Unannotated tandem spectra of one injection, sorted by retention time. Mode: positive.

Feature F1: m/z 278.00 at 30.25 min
276.14 <399> 277.93 <1000> 278.14 <189>

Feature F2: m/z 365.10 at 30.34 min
363.14 <294> 365.10 <1000> 365.31 <112>

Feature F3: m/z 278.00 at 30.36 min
276.17 <392> 277.94 <1000> 278.14 <291>

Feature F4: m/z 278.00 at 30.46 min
276.14 <1000> 277.96 <730> 278.18 <324>

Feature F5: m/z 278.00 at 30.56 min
276.08 <273> 278.04 <1000>

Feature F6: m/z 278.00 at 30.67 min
275.93 <68> 278.05 <1000> 278.27 <41>

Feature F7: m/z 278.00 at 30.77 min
276.64 <51> 277.18 <1000> 278.04 <274> 278.21 <47>

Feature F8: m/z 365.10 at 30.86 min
362.98 <117> 365.06 <1000> 365.29 <202>

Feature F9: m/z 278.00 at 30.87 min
276.06 <308> 278.05 <1000> 278.28 <176>

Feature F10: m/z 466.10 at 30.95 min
465.04 <151> 466.21 <1000>

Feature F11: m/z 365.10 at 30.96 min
363.16 <216> 365.14 <1000>

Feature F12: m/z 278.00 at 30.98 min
276.08 <562> 276.23 <110> 278.09 <1000> 278.25 <379>

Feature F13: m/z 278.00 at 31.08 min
276.21 <210> 278.00 <1000> 278.18 <451>

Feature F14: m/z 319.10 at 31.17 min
317.19 <859> 319.11 <1000> 319.32 <138>

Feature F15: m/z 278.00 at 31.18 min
277.09 <1000> 277.25 <247> 278.07 <346>

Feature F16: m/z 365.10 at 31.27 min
363.08 <87> 365.18 <1000> 365.38 <155>

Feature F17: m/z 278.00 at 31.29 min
276.14 <892> 277.83 <480> 278.09 <1000> 278.36 <209>

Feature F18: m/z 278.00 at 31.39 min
276.14 <735> 276.50 <66> 278.05 <1000> 278.31 <260>

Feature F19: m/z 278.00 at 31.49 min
276.05 <482> 276.48 <56> 277.96 <1000> 278.23 <429>

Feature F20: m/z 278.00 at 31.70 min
276.08 <219> 277.97 <1000> 278.24 <218>

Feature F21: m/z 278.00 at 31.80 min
276.06 <376> 276.29 <137> 277.98 <1000> 278.39 <758>

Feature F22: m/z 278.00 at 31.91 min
275.96 <406> 276.27 <302> 277.77 <296> 278.38 <1000>

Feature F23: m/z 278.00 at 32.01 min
275.94 <196> 276.49 <58> 277.77 <154> 278.23 <1000>

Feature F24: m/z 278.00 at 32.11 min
276.44 <307> 278.23 <1000>

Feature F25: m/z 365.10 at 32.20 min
363.02 <777> 363.24 <768> 365.21 <1000> 365.48 <86>

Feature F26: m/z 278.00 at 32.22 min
276.12 <167> 276.43 <627> 278.00 <1000> 278.24 <380>

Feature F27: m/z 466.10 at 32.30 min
464.11 <535> 466.18 <1000>

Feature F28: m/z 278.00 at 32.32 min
276.09 <723> 277.95 <1000> 278.25 <176>

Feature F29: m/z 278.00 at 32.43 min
276.07 <1000> 277.95 <875> 278.16 <553>

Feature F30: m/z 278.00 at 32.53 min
276.15 <1000> 276.36 <111> 277.94 <641> 278.19 <723>

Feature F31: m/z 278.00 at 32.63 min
276.15 <1000> 276.36 <108> 277.93 <897> 278.22 <706>

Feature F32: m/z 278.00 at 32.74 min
276.12 <573> 276.33 <221> 277.97 <1000> 278.20 <447>

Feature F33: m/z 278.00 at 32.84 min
275.92 <508> 276.12 <173> 276.32 <290> 278.08 <1000> 278.24 <267>

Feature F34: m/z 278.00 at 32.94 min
276.00 <462> 276.37 <250> 278.15 <1000>

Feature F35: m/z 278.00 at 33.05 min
276.09 <365> 276.37 <197> 278.08 <1000>

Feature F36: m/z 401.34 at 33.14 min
131.07 <150> 197.10 <149> 211.07 <183> 212.04 <149> 234.98 <295> 255.07 <228> 265.08 <186> 271.08 <1000> 271.45 <138> 311.26 <541> 313.07 <298> 327.03 <296> 343.20 <156> 351.00 <270> 382.14 <189> 383.09 <664> 384.20 <235> 401.06 <193>

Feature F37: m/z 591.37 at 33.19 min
179.32 <340> 210.95 <487> 235.19 <480> 237.16 <721> 239.12 <889> 251.09 <369> 255.03 <462> 327.08 <399> 329.15 <787> 345.16 <484> 371.10 <1000> 401.18 <332> 403.22 <667> 443.19 <464> 455.57 <475> 459.36 <441> 555.35 <383> 557.20 <340>

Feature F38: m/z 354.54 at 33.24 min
113.32 <25> 131.23 <21> 181.13 <25> 208.90 <21> 223.03 <38> 270.98 <22> 295.18 <30> 313.23 <212> 331.27 <1000> 331.65 <153> 332.21 <90> 332.58 <27> 333.31 <22> 335.12 <105> 336.04 <34> 350.73 <22> 354.31 <185> 354.72 <27>

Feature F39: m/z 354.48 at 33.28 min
123.21 <25> 129.20 <20> 147.11 <19> 181.11 <26> 198.70 <21> 295.21 <54> 312.23 <23> 313.22 <92> 313.70 <21> 331.29 <1000> 331.69 <143> 332.34 <65> 333.21 <36> 333.78 <22> 335.14 <53> 336.04 <32> 337.03 <21> 354.32 <148>

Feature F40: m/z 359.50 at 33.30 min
137.08 <8> 155.07 <12> 209.01 <8> 210.96 <22> 230.07 <8> 271.15 <9> 311.29 <16> 313.24 <11> 323.07 <8> 329.24 <11> 331.23 <55> 331.70 <10> 332.24 <18> 340.30 <8> 341.16 <37> 341.80 <8> 359.32 <1000> 359.70 <186>

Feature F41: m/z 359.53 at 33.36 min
153.00 <8> 255.08 <13> 258.95 <6> 265.07 <9> 271.07 <8> 281.20 <9> 285.11 <6> 300.09 <8> 311.17 <6> 317.09 <7> 329.24 <18> 329.84 <6> 331.29 <70> 331.70 <8> 332.38 <12> 341.20 <38> 359.32 <1000> 359.74 <136>

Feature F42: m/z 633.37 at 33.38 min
250.98 <507> 267.04 <695> 271.03 <517> 281.04 <449> 293.16 <850> 309.16 <417> 311.08 <1000> 327.15 <664> 367.17 <762> 373.09 <389> 395.07 <563> 398.20 <439> 493.15 <558> 500.20 <468> 501.16 <504> 505.07 <410> 515.14 <489> 599.20 <537>

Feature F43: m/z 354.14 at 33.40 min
128.94 <50> 178.98 <55> 208.96 <97> 211.01 <55> 222.92 <56> 239.02 <94> 250.99 <70> 253.20 <94> 265.12 <61> 293.08 <98> 295.07 <113> 313.18 <161> 313.58 <59> 317.43 <57> 331.27 <1000> 331.69 <111> 335.13 <154> 354.07 <110>

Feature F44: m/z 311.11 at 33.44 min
207.95 <290> 211.00 <13> 254.07 <944> 254.53 <54> 274.95 <1000> 275.43 <64>

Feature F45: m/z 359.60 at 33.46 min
331.19 <19> 332.32 <112> 332.80 <7> 359.28 <1000>

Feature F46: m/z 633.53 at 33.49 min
179.19 <97> 254.32 <364> 258.94 <136> 263.11 <319> 272.95 <211> 321.32 <77> 353.16 <322> 371.19 <269> 399.20 <224> 427.70 <192> 501.32 <148> 529.23 <91> 586.33 <62> 588.57 <167> 594.95 <1000> 595.43 <63> 596.32 <150> 615.59 <109>

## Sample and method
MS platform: Amazon SL (Bruker Daltonics amaZon series)
Study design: Stems (bark) and leaves of Heteropterys umbellata collected in two Brazilian states were extracted and analysed by LC-MS/MS in MRM mode to quantify isolated compounds. Runs also cover method validation: linearity, recovery and blanks.
Preparation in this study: Dried plant material extracted with 80% ethanol. Phenomenex C18 Luna column (250x4.6 mm, 5 um), Bruker Amazon SL ion trap, ESI positive, MRM with diclofenac internal standard.
Run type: standard
Method: LC-MS/MS MRM positive mode, ion trap
Dose: 10% of reference level
Study: Quantification and validation (MRM) of analysis - compounds isolated from Heteropterys umbellata (Malpighiaceae)
Keywords: Malpighiaceae, Plants, Heteropterys umbellata, Quantification, MRM
